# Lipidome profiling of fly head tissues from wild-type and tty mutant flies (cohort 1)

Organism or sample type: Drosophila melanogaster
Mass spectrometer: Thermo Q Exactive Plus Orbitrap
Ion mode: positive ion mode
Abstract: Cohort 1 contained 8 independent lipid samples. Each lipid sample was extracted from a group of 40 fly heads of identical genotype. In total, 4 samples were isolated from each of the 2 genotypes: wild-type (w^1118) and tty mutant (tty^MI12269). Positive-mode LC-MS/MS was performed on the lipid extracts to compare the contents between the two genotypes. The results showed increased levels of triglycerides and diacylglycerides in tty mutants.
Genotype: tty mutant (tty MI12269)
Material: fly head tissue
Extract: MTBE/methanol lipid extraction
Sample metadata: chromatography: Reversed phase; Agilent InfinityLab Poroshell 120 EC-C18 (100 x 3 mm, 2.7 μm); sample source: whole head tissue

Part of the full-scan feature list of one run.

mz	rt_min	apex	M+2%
561.449	13.84	2.1e5	-
605.517	13.84	1.4e5	-
798.607	13.86	3.2e5	-
717.581	13.86	1.9e5	-
397.383	13.87	1.9e5	-
640.587	13.87	9.4e4	-
603.519	13.88	7.0e5	-
509.457	13.88	3.3e5	-
743.906	13.88	1.7e5	-
754.537	13.88	1.5e5	-
733.584	13.88	1.4e5	-
726.543	13.89	6.8e5	-
565.483	13.89	4.2e5	-
652.587	13.89	2.0e5	-
847.680	13.89	1.9e5	-
533.885	13.89	1.4e5	-
588.523	13.89	2.7e5	-
603.507	13.89	2.0e5	-
585.564	13.89	1.4e5	-
399.347	13.89	9.8e4	-
553.539	13.90	2.2e5	-
610.541	13.90	1.7e5	-
416.446	13.91	3.0e5	-
633.528	13.91	2.7e5	-
588.543	13.92	4.6e5	-
564.535	13.92	3.0e5	-
587.508	13.92	3.0e5	-
817.670	13.92	1.6e5	-
846.678	13.93	7.3e5	-
679.546	13.93	6.4e5	-
727.547	13.93	3.0e5	-
534.524	13.93	1.6e5	-
727.931	13.93	1.3e5	-
702.507	13.93	1.3e5	-
351.362	13.93	1.2e5	-
605.526	13.93	1.2e5	-
589.531	13.93	1.1e5	-
629.224	13.93	8.6e4	-
537.536	13.94	5.1e5	-
587.526	13.94	3.6e5	-
584.561	13.94	3.0e5	-
558.473	13.94	2.6e5	-
736.609	13.94	2.1e5	-
742.619	13.94	2.1e5	-
417.450	13.94	1.7e5	-
815.664	13.95	7.9e5	-
632.525	13.95	6.7e5	-
552.535	13.95	6.0e5	-
802.598	13.95	5.8e5	-
772.629	13.95	4.4e5	-
565.538	13.95	1.5e5	-
745.196	13.95	1.4e5	-
535.472	13.96	3.4e5	-
817.643	13.96	2.2e5	-
587.465	13.96	1.5e5	-
370.201	13.96	9.6e4	-
553.483	13.96	1.7e5	-
768.540	13.96	1.6e5	-
705.590	13.97	3.7e5	-
566.486	13.97	2.4e5	-
747.607	13.98	4.6e5	-
766.613	13.98	1.6e5	-
542.478	13.98	1.3e5	-
585.565	13.98	1.2e5	-
596.489	13.99	2.9e5	-
603.500	13.99	2.5e5	-
680.550	13.99	1.8e5	-
805.679	13.99	1.6e5	-
337.274	14.00	3.8e5	-
764.520	14.00	1.5e5	-
536.476	14.00	1.5e5	-
340.293	14.00	1.3e5	-
801.619	14.01	5.7e5	-
720.600	14.01	5.4e5	-
751.543	14.01	4.3e5	-
831.685	14.01	1.6e5	-
743.621	14.01	1.1e5	-
576.554	14.01	1.1e5	-
613.481	14.01	1.1e5	-
767.539	14.02	6.2e5	-
757.637	14.02	5.7e5	-
688.198	14.02	3.1e5	-
591.498	14.02	2.2e5	-
563.540	14.02	1.9e5	-
463.346	14.02	1.6e5	-
754.537	14.02	1.5e5	-
588.512	14.02	1.5e5	-
603.521	14.02	4.1e5	-
587.520	14.02	3.8e5	-
739.572	14.02	2.3e5	-
578.550	14.02	1.7e5	-
739.510	14.02	1.6e5	-
665.461	14.04	4.0e5	-
584.489	14.04	2.1e5	-
699.579	14.04	1.1e5	-
737.579	14.04	1.1e5	-
707.568	14.05	4.7e5	-
576.572	14.05	3.1e5	-
670.505	14.05	1.7e5	-
790.559	14.05	1.5e5	-
